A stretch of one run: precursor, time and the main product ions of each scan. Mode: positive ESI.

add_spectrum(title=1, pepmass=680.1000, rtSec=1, peaks=[(663.503, 100), (661.561, 24), (662.620, 23), (623.301, 21), (567.306, 8), (624.507, 7), (660.956, 7), (568.364, 3), (607.410, 2), (622.338, 2)])

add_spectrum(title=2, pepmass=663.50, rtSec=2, peaks=[(607.335, 100), (551.319, 36), (606.341, 16), (495.377, 5), (605.359, 3)])

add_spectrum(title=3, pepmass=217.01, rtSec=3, peaks=[(175.031, 100), (199.106, 12), (156.991, 11), (173.037, 2)])

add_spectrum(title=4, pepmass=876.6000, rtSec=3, peaks=[(577.539, 100), (603.571, 45), (575.555, 39), (601.565, 31), (857.714, 21), (576.645, 18), (602.785, 16), (858.732, 13), (579.634, 12), (859.695, 12)])

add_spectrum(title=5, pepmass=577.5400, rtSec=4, peaks=[(265.203, 100), (239.110, 63), (313.349, 50), (341.190, 13), (321.277, 12), (503.593, 10), (295.199, 7), (165.144, 6), (391.058, 5), (297.371, 5)])

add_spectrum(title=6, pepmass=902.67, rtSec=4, peaks=[(603.552, 100), (601.525, 61), (602.525, 23), (883.790, 23), (884.858, 12), (885.810, 12), (604.502, 9), (605.537, 9), (865.789, 5), (599.655, 4)])

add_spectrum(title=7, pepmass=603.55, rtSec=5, peaks=[(265.274, 100), (339.371, 55), (529.635, 32), (321.382, 20), (319.103, 13), (511.538, 8), (221.214, 6), (177.214, 6), (528.445, 5), (304.310, 5)])

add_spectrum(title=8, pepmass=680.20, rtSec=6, peaks=[(663.322, 100), (661.463, 19), (623.319, 10), (624.353, 3)])

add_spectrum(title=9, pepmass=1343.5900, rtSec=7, peaks=[(663.401, 100), (607.321, 22), (1325.343, 19), (495.365, 18), (551.287, 12), (680.420, 5), (439.304, 5)])

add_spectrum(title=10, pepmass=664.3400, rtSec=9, peaks=[(608.357, 100), (552.271, 39), (607.351, 14), (551.263, 9), (496.308, 2)])

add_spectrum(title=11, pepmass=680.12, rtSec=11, peaks=[(663.364, 100), (661.481, 34), (662.610, 22), (623.324, 18), (622.457, 6), (660.837, 6), (567.486, 4), (619.144, 4), (605.443, 3), (624.316, 3)])

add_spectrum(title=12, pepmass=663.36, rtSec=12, peaks=[(607.468, 100), (551.199, 46), (606.638, 17), (495.260, 3)])

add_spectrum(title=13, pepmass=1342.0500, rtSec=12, peaks=[(920.840, 100), (1239.226, 93), (678.654, 86), (1296.863, 79), (1265.986, 73), (1084.981, 67), (1138.828, 58), (1019.380, 58), (1151.663, 56), (1090.851, 50)])

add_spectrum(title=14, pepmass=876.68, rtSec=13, peaks=[(577.570, 100), (575.525, 41), (603.522, 39), (601.563, 27), (576.700, 18), (857.704, 17), (602.593, 14), (579.636, 14), (858.772, 12), (859.793, 12)])

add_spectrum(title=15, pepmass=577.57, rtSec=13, peaks=[(265.194, 100), (239.194, 17), (247.203, 15), (263.238, 9), (297.246, 9), (320.239, 8), (221.122, 7), (503.485, 6), (264.282, 6), (341.370, 6)])

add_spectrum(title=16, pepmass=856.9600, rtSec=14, peaks=[(662.037, 100), (663.306, 99), (797.592, 45), (599.557, 35), (661.070, 35), (839.815, 32), (838.709, 31), (685.524, 28), (601.501, 24), (795.581, 22)])

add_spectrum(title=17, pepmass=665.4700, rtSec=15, peaks=[(608.373, 100), (552.339, 32), (607.550, 25), (609.365, 19), (551.338, 9), (553.369, 7), (496.374, 2)])

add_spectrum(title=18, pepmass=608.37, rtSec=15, peaks=[(552.315, 100), (496.287, 26), (551.281, 23), (495.316, 9)])

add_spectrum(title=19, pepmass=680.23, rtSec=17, peaks=[(663.427, 100), (662.811, 22), (661.480, 13), (623.239, 11), (567.335, 3), (624.355, 3)])

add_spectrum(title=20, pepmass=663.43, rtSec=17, peaks=[(607.391, 100), (551.238, 46), (606.671, 12), (495.292, 2)])

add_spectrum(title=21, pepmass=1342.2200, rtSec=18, peaks=[(1316.036, 100), (1179.949, 95), (1322.273, 85), (1069.193, 61), (960.074, 54), (924.572, 54), (1323.301, 52), (679.509, 49), (1145.285, 48), (1225.634, 48)])

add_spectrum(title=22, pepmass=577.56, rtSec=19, peaks=[(313.115, 100), (265.304, 68), (503.666, 23), (502.559, 16), (263.279, 9), (521.521, 8), (251.096, 7), (264.307, 6), (323.289, 5), (315.391, 5)])

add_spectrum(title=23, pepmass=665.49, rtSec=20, peaks=[(608.376, 100), (552.337, 30), (609.362, 21), (607.643, 20), (551.275, 7), (553.339, 7), (496.357, 2)])

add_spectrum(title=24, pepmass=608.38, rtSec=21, peaks=[(552.303, 100), (551.299, 23), (496.294, 22), (495.328, 9)])

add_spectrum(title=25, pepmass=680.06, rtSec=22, peaks=[(663.511, 100), (661.450, 53), (662.695, 33), (623.371, 28), (567.179, 11), (605.384, 7), (622.500, 7), (624.471, 6), (660.404, 3), (607.498, 3)])

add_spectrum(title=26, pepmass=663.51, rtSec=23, peaks=[(607.458, 100), (551.374, 33), (606.416, 16), (495.304, 4)])

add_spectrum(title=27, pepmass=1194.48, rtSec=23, peaks=[(729.073, 100), (784.960, 77), (563.239, 55), (731.474, 50), (840.869, 44), (675.396, 28), (619.362, 25), (784.274, 12), (787.536, 10), (843.462, 9)])

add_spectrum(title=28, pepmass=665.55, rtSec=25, peaks=[(608.372, 100), (552.324, 27), (609.329, 20), (607.590, 19), (551.387, 8), (553.308, 7), (496.281, 2)])

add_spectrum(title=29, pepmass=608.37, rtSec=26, peaks=[(552.299, 100), (551.343, 25), (496.315, 22), (495.308, 10)])

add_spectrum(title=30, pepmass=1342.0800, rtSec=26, peaks=[(1323.385, 100), (1226.703, 83), (1322.057, 75), (1146.333, 69), (1262.380, 63), (761.115, 51), (1125.448, 44), (1144.498, 43), (1308.585, 39), (872.027, 37)])

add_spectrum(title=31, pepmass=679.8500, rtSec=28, peaks=[(661.437, 100), (623.383, 51), (662.464, 40), (663.376, 30), (660.326, 20), (622.695, 19), (442.161, 17), (567.244, 16), (617.976, 16), (624.413, 14)])

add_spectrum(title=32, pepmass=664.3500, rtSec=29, peaks=[(608.400, 100), (552.346, 40), (607.601, 20), (551.316, 9), (496.354, 4)])

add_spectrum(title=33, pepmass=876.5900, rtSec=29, peaks=[(577.610, 100), (603.557, 47), (575.517, 43), (601.504, 34), (857.789, 22), (579.577, 14), (859.681, 11), (576.523, 10), (602.532, 10), (578.611, 9)])

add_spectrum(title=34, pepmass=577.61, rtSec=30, peaks=[(265.279, 100), (313.234, 58), (247.181, 41), (321.367, 22), (165.026, 16), (191.197, 14), (239.207, 12), (314.284, 12), (303.281, 9), (339.293, 8)])

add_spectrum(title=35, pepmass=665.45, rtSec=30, peaks=[(608.353, 100), (607.560, 36), (552.357, 33), (609.359, 19), (551.333, 11), (553.458, 7), (496.307, 3)])

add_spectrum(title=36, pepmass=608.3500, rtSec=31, peaks=[(552.289, 100), (551.301, 31), (496.329, 23), (495.334, 11)])

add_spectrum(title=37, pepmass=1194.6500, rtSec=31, peaks=[(729.035, 100), (785.000, 84), (731.444, 59), (563.275, 57), (840.961, 42), (619.277, 38), (675.436, 35), (784.391, 18), (897.000, 17), (728.428, 15)])

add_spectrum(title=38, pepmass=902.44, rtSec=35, peaks=[(603.520, 100), (601.507, 56), (883.704, 22), (602.508, 19), (884.738, 14), (885.721, 13), (604.537, 8), (605.575, 6), (599.450, 4), (865.736, 4)])

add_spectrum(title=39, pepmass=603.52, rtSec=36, peaks=[(265.330, 100), (339.339, 97), (546.542, 35), (247.242, 34), (321.248, 32), (529.722, 26), (263.194, 19), (264.150, 9), (303.261, 8), (511.618, 7)])

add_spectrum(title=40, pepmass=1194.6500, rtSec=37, peaks=[(729.221, 100), (784.978, 73), (563.245, 60), (841.061, 56), (731.482, 50), (675.379, 39), (619.408, 36), (728.571, 20), (896.914, 15), (787.603, 14)])

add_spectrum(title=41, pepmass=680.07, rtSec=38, peaks=[(663.504, 100), (661.385, 59), (662.650, 38), (623.345, 33), (624.341, 12), (605.416, 10), (622.564, 8), (567.206, 7), (607.413, 6), (620.419, 4)])

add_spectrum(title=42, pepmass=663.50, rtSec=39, peaks=[(607.383, 100), (551.417, 33), (606.682, 18), (550.767, 9), (495.308, 3)])

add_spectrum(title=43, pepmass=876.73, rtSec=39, peaks=[(577.555, 100), (603.552, 46), (575.541, 32), (601.550, 26), (576.732, 20), (857.862, 17), (602.571, 15), (578.567, 11), (859.744, 11), (579.577, 11)])

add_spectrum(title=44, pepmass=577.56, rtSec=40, peaks=[(265.264, 100), (313.259, 54), (239.220, 32), (247.266, 11), (312.383, 8), (314.309, 7), (293.008, 6), (303.331, 6), (190.962, 5), (240.027, 4)])

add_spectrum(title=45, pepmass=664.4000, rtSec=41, peaks=[(608.384, 100), (607.375, 41), (552.387, 39), (551.374, 19), (496.428, 4), (495.536, 2)])

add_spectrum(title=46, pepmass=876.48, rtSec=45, peaks=[(577.552, 100), (603.551, 46), (575.504, 42), (601.526, 33), (857.697, 25), (602.628, 17), (576.623, 17), (578.544, 12), (859.717, 12), (579.617, 11)])

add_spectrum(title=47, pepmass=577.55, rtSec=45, peaks=[(265.294, 100), (313.299, 40), (247.240, 20), (219.253, 9), (340.405, 8), (239.846, 7), (503.520, 7), (341.321, 7), (467.513, 6), (502.721, 5)])

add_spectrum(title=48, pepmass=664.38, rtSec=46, peaks=[(608.345, 100), (607.386, 78), (552.422, 39), (551.323, 31), (496.420, 6), (495.401, 3)])

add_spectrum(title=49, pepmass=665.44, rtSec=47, peaks=[(608.224, 100), (552.349, 25), (609.319, 18), (551.523, 10), (553.395, 6)])

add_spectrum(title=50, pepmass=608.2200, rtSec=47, peaks=[(552.311, 100), (551.331, 35), (496.320, 25), (495.261, 11)])

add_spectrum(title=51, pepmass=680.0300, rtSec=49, peaks=[(663.485, 100), (661.409, 44), (662.636, 32), (623.277, 21), (567.291, 11), (624.318, 6), (622.506, 6), (605.349, 5), (607.421, 5), (619.228, 4)])

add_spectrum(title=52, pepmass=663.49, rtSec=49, peaks=[(607.445, 100), (551.384, 46), (606.519, 26), (550.736, 7), (495.396, 7), (644.423, 3)])

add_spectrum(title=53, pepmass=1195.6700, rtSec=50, peaks=[(729.063, 100), (784.967, 99), (840.862, 78), (563.230, 52), (730.076, 48), (675.406, 44), (731.401, 43), (785.954, 36), (619.354, 27), (897.072, 27)])

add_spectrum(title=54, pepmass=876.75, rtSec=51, peaks=[(577.570, 100), (603.578, 37), (575.561, 36), (601.555, 21), (857.686, 18), (576.705, 17), (579.592, 14), (602.654, 13), (858.821, 12), (578.569, 11)])

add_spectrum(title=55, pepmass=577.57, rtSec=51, peaks=[(265.188, 100), (247.133, 50), (341.301, 39), (266.286, 32), (320.770, 17), (503.407, 15), (314.250, 14), (283.236, 12), (311.311, 11), (303.172, 10)])

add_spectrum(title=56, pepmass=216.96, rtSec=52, peaks=[(174.961, 100), (157.025, 20), (133.218, 3)])

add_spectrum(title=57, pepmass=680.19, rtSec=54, peaks=[(663.314, 100), (661.660, 17), (623.270, 10), (660.954, 5), (567.323, 4), (624.481, 3)])

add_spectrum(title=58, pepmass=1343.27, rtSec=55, peaks=[(663.353, 100), (607.378, 19), (495.308, 15), (551.255, 13), (1325.418, 12), (439.312, 5), (680.079, 3), (383.308, 2)])

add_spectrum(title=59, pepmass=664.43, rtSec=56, peaks=[(608.431, 100), (607.558, 38), (552.345, 38), (551.490, 18), (496.448, 5), (495.233, 2)])

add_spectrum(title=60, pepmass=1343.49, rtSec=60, peaks=[(663.432, 100), (607.379, 18), (1325.489, 16), (495.305, 15), (551.314, 13), (439.306, 6), (679.834, 3), (1324.708, 3), (383.164, 2), (680.490, 2)])

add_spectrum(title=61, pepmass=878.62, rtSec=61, peaks=[(577.486, 100), (579.556, 38), (603.556, 32), (578.542, 30), (605.518, 18), (604.560, 14), (859.695, 11), (575.563, 9), (860.722, 9), (861.620, 4)])

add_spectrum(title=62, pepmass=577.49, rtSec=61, peaks=[(265.286, 100), (239.256, 32), (503.582, 22), (321.331, 18), (163.163, 13), (229.285, 11), (322.273, 11), (341.123, 7), (504.720, 5), (521.678, 5)])

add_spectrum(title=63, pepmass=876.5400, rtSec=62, peaks=[(577.576, 100), (575.537, 42), (603.546, 41), (601.487, 30), (576.605, 15), (857.717, 15), (602.549, 14), (859.716, 12), (858.793, 12), (579.578, 9)])

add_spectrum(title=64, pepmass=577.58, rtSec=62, peaks=[(265.151, 100), (313.296, 59), (239.273, 38), (247.264, 30), (248.228, 11), (295.158, 9), (237.256, 6), (187.065, 6), (217.191, 4), (336.284, 4)])

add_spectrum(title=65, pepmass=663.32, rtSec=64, peaks=[(607.536, 100), (551.293, 58), (606.901, 43), (495.390, 5), (550.240, 5)])

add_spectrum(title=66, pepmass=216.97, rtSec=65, peaks=[(174.994, 100), (156.950, 36), (199.116, 11)])

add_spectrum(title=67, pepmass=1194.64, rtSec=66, peaks=[(729.173, 100), (784.974, 84), (563.214, 51), (731.420, 50), (841.033, 49), (675.481, 43), (619.405, 28), (896.806, 18), (784.287, 16), (728.530, 15)])

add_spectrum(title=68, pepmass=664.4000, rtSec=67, peaks=[(608.357, 100), (607.485, 42), (552.289, 42), (551.307, 19), (496.411, 4)])

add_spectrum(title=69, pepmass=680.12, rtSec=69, peaks=[(663.376, 100), (661.481, 37), (662.581, 26), (623.303, 20), (624.462, 8), (660.795, 5), (622.515, 5), (567.495, 4), (605.459, 3), (607.376, 3)])

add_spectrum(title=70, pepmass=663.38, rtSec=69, peaks=[(607.457, 100), (551.257, 41), (606.562, 22), (495.341, 4)])

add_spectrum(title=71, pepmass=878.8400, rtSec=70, peaks=[(577.627, 100), (578.618, 91), (579.539, 81), (605.556, 39), (604.601, 38), (685.498, 30), (576.888, 21), (603.565, 20), (860.729, 16), (580.668, 14)])

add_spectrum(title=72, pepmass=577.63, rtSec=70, peaks=[(265.212, 100), (313.294, 81), (247.292, 71), (239.100, 32), (321.245, 29), (163.210, 25), (503.609, 15), (266.083, 14), (187.230, 12), (337.267, 10)])

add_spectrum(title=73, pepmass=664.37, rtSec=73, peaks=[(608.346, 100), (552.321, 40), (607.485, 17), (551.280, 9), (496.330, 4)])

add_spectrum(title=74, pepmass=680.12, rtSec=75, peaks=[(663.472, 100), (662.822, 39), (661.395, 28), (623.345, 18), (622.605, 6), (567.409, 6), (624.306, 4), (606.669, 3), (619.403, 2), (605.462, 2)])

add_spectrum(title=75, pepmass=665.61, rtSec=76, peaks=[(608.380, 100), (552.374, 29), (609.369, 20), (607.650, 20), (551.513, 10), (553.330, 6), (496.374, 2)])

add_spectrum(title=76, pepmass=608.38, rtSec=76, peaks=[(552.327, 100), (551.297, 24), (496.296, 24), (495.316, 10)])

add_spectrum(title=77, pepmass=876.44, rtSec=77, peaks=[(577.589, 100), (603.566, 46), (575.501, 35), (601.536, 32), (857.648, 25), (576.687, 20), (858.732, 14), (602.566, 13), (579.643, 12), (859.620, 9)])

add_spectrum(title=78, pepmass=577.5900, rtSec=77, peaks=[(313.253, 100), (239.175, 59), (247.254, 29), (314.239, 29), (246.156, 24), (159.025, 22), (320.858, 12), (341.013, 12), (257.191, 11), (339.900, 11)])

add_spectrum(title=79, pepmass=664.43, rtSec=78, peaks=[(608.418, 100), (607.357, 56), (552.418, 39), (551.345, 25), (496.444, 5), (495.326, 3)])

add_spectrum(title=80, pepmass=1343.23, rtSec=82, peaks=[(663.400, 100), (607.373, 21), (1325.242, 16), (495.404, 15), (551.257, 14), (680.064, 5), (439.255, 5)])

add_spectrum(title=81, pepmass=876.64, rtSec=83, peaks=[(577.529, 100), (603.548, 48), (575.515, 34), (601.537, 33), (857.797, 24), (576.623, 16), (579.609, 15), (602.597, 14), (858.764, 12), (578.624, 11)])

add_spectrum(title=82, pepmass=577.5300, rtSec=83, peaks=[(265.279, 100), (313.347, 35), (239.210, 24), (247.307, 19), (502.746, 14), (321.262, 11), (503.389, 9), (312.704, 9), (245.120, 7), (315.018, 5)])

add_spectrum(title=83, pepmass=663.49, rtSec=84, peaks=[(607.358, 100), (551.321, 41), (608.367, 12), (552.313, 6), (495.336, 4)])

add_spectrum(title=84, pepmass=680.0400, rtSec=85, peaks=[(663.525, 100), (661.504, 54), (662.589, 32), (623.371, 30), (567.382, 12), (660.899, 12), (622.545, 11), (605.468, 10), (624.422, 10), (442.034, 3)])

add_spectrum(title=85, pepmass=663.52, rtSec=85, peaks=[(607.423, 100), (551.392, 40), (606.527, 36), (550.565, 11), (495.306, 3), (494.597, 3)])

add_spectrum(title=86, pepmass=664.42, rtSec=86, peaks=[(608.355, 100), (552.297, 40), (607.347, 19), (551.289, 12), (496.393, 3), (495.298, 2)])

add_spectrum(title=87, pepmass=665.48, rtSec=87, peaks=[(608.236, 100), (552.383, 25), (609.340, 16), (551.503, 8), (553.419, 6), (496.419, 2)])

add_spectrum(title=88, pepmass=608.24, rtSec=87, peaks=[(552.298, 100), (551.342, 26), (496.294, 25), (495.334, 10)])

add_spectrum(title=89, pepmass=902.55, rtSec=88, peaks=[(603.575, 100), (601.502, 46), (883.808, 24), (602.643, 21), (885.793, 15), (884.790, 9), (605.694, 7), (604.689, 6), (599.660, 4), (865.614, 3)])

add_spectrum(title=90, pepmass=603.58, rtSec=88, peaks=[(265.273, 100), (339.323, 77), (528.567, 30), (247.253, 26), (335.326, 23), (546.713, 21), (529.555, 17), (321.343, 14), (245.020, 13), (320.062, 12)])

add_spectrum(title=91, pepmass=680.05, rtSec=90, peaks=[(663.473, 100), (661.402, 57), (623.158, 32), (662.569, 31), (567.143, 13), (605.400, 8), (624.358, 8), (607.267, 4), (551.415, 4), (619.105, 3)])

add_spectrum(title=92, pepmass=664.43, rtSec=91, peaks=[(608.458, 100), (552.317, 40), (607.479, 34), (551.309, 15), (496.271, 4), (495.343, 2)])

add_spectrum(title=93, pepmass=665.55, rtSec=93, peaks=[(608.351, 100), (552.326, 28), (609.373, 19), (607.494, 15), (551.329, 7), (553.348, 6), (496.299, 2)])

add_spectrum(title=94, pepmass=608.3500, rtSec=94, peaks=[(552.315, 100), (496.289, 27), (551.289, 25), (495.291, 9)])

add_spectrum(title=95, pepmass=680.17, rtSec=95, peaks=[(663.392, 100), (661.393, 29), (662.592, 19), (623.259, 16), (567.388, 5), (624.391, 4), (607.425, 2), (568.321, 2)])

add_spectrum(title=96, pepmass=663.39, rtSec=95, peaks=[(607.529, 100), (551.378, 58), (606.900, 41), (550.689, 8), (495.369, 7), (494.757, 2)])

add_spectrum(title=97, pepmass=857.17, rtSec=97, peaks=[(663.391, 100), (662.275, 98), (599.550, 50), (821.575, 47), (837.811, 41), (579.392, 40), (581.731, 40), (820.426, 27), (838.638, 26), (797.731, 25)])

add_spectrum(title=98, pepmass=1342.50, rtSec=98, peaks=[(663.356, 100), (495.199, 16), (661.634, 13), (1270.261, 11), (1250.873, 10), (968.692, 10), (550.915, 10), (1146.247, 10), (1255.952, 10), (1325.873, 9)])

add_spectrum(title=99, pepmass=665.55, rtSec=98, peaks=[(608.408, 100), (552.325, 30), (609.357, 20), (607.530, 15), (551.338, 8), (553.327, 6), (496.302, 2)])

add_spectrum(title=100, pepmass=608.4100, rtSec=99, peaks=[(552.305, 100), (551.417, 30), (496.282, 24), (495.338, 9)])

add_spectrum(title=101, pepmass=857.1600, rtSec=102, peaks=[(662.108, 100), (663.315, 67), (582.648, 27), (427.463, 21), (798.166, 19), (537.573, 19), (840.863, 18), (738.581, 17), (701.570, 16), (599.953, 15)])

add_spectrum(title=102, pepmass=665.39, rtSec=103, peaks=[(608.377, 100), (607.542, 34), (552.317, 31), (609.334, 19), (551.321, 11), (553.377, 7), (496.347, 3)])

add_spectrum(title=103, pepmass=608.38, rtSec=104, peaks=[(552.279, 100), (551.304, 90), (496.353, 25), (495.288, 24)])

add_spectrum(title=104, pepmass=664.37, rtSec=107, peaks=[(608.365, 100), (607.401, 47), (552.383, 37), (551.305, 20), (496.324, 2)])

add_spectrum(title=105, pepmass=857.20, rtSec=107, peaks=[(663.232, 100), (599.351, 82), (662.249, 56), (796.855, 48), (838.095, 47), (600.807, 25), (460.967, 23), (415.038, 19), (730.437, 19), (537.529, 19)])

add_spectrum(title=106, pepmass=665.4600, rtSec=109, peaks=[(608.405, 100), (552.344, 34), (609.343, 20), (607.551, 17), (553.399, 8), (551.296, 7), (496.301, 3)])

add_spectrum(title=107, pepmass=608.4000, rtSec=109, peaks=[(552.308, 100), (551.391, 32), (496.285, 24), (495.319, 9)])

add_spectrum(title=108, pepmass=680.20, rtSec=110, peaks=[(663.391, 100), (662.706, 12), (661.542, 12), (623.449, 6), (624.412, 3), (622.680, 2)])

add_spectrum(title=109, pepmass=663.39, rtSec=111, peaks=[(607.487, 100), (551.263, 50), (606.817, 24), (495.321, 4)])

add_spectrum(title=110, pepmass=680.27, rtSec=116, peaks=[(663.414, 100), (661.312, 19), (662.642, 13), (623.169, 11), (567.156, 4), (568.228, 4), (624.293, 4), (620.138, 2)])

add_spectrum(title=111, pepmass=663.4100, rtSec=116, peaks=[(607.383, 100), (551.341, 33), (606.300, 11), (550.376, 8), (495.256, 3)])

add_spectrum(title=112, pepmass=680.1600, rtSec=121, peaks=[(661.442, 100), (663.347, 39), (662.562, 38), (623.060, 32), (624.410, 22), (660.672, 17), (619.066, 11), (606.721, 9), (567.257, 7), (607.882, 5)])

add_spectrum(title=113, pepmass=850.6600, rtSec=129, peaks=[(575.507, 100), (576.560, 79), (848.882, 72), (577.567, 71), (549.516, 66), (578.570, 51), (550.511, 50), (551.560, 44), (552.603, 35), (831.570, 13)])

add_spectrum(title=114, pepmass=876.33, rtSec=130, peaks=[(577.556, 100), (601.577, 78), (575.575, 65), (857.735, 52), (603.575, 39), (602.603, 29), (576.539, 27), (858.728, 19), (578.553, 18), (579.649, 9)])

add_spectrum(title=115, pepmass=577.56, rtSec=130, peaks=[(313.304, 100), (239.251, 56), (247.269, 42), (320.180, 22), (245.246, 22), (221.109, 16), (177.222, 16), (237.296, 15), (502.384, 14), (264.181, 13)])

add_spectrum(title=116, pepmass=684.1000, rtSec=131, peaks=[(429.036, 100), (341.045, 46), (355.083, 20), (267.093, 6), (325.107, 5), (358.854, 4), (281.147, 3), (430.065, 3), (665.397, 3), (445.027, 3)])

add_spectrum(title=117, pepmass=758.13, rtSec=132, peaks=[(281.018, 100), (503.029, 30), (429.045, 26), (341.092, 20), (282.026, 13), (355.110, 11), (415.059, 9), (249.019, 9), (265.030, 9), (298.769, 8)])

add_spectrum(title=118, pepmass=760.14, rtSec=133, peaks=[(281.058, 100), (502.995, 32), (429.056, 27), (282.091, 26), (341.070, 18), (504.043, 17), (283.067, 11), (430.068, 11), (249.047, 8), (355.097, 8)])

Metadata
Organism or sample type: Pelagomonas sp.
Instrument: LTQ XL
Preparation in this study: Total lipid extracts of phytoplankton cultures analysed by LC-MS on an LTQ XL in positive ion mode.
Run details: extract: total lipid extract; medium: iron-free medium; strain: CCMP1756; method: LTQ XL, positive mode
Title: Eukaryotic marine phytoplankton cultures total lipid extracts positive mode
Keywords: intact polar lipids, eukaryotic marine phytoplankton, phytoplankton cultures, lipids
Repository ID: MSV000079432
